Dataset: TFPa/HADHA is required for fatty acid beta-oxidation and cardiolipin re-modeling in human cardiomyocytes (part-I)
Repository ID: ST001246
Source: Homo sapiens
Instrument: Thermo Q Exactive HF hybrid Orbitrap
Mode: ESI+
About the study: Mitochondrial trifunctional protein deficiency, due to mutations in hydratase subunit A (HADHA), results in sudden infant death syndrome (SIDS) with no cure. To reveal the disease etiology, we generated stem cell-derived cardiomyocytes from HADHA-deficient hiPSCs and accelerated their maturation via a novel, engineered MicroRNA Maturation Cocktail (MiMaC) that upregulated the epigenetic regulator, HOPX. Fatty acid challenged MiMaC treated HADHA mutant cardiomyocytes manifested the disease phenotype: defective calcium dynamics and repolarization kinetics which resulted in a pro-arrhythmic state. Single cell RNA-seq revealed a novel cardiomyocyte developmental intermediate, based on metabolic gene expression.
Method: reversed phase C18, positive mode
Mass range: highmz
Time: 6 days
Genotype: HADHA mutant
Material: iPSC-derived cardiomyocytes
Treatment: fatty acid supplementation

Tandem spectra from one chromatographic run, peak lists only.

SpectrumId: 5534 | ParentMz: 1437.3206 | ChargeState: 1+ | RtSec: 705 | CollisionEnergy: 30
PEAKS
1. 304.1947 ... 8
2. 304.2307 ... 6
3. 361.3079 ... 18
4. 729.6521 ... 85
5. 730.6553 ... 100
6. 935.3500 ... 4

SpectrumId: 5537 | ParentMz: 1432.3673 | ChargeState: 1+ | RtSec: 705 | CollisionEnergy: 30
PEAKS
1. 105.0401 ... 17
2. 262.9079 ... 17
3. 304.2010 ... 85
4. 369.3505 ... 100
5. 370.3569 ... 30

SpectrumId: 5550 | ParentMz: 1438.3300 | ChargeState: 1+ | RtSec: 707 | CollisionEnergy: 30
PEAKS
1. 304.1906 ... 32
2. 304.2307 ... 33
3. 560.2264 ... 17
4. 729.6465 ... 78
5. 730.6504 ... 29
6. 731.6615 ... 100
7. 1088.8260 ... 20
8. 1215.0425 ... 21

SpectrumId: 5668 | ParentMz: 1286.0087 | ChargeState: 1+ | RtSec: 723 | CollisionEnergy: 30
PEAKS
1. 304.2122 ... 15
2. 917.6619 ... 83
3. 1286.0045 ... 100

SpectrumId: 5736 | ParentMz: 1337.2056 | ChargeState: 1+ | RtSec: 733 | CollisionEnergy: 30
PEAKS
1. 109.9069 ... 3
2. 128.0022 ... 4
3. 217.9190 ... 4
4. 246.1824 ... 3
5. 294.1223 ... 4
6. 304.2210 ... 13
7. 1337.2056 ... 100

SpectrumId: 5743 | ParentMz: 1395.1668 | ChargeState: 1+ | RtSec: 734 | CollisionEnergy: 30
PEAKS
1. 80.9479 ... 100
2. 145.1850 ... 5
3. 304.1930 ... 15
4. 304.2303 ... 10
5. 680.6772 ... 7
6. 711.0743 ... 8
7. 1070.6716 ... 6
8. 1348.2828 ... 6

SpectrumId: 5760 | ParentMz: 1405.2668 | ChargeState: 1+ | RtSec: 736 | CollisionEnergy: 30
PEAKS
1. 304.2049 ... 21
2. 1115.7004 ... 5
3. 1311.6655 ... 6
4. 1405.2726 ... 100
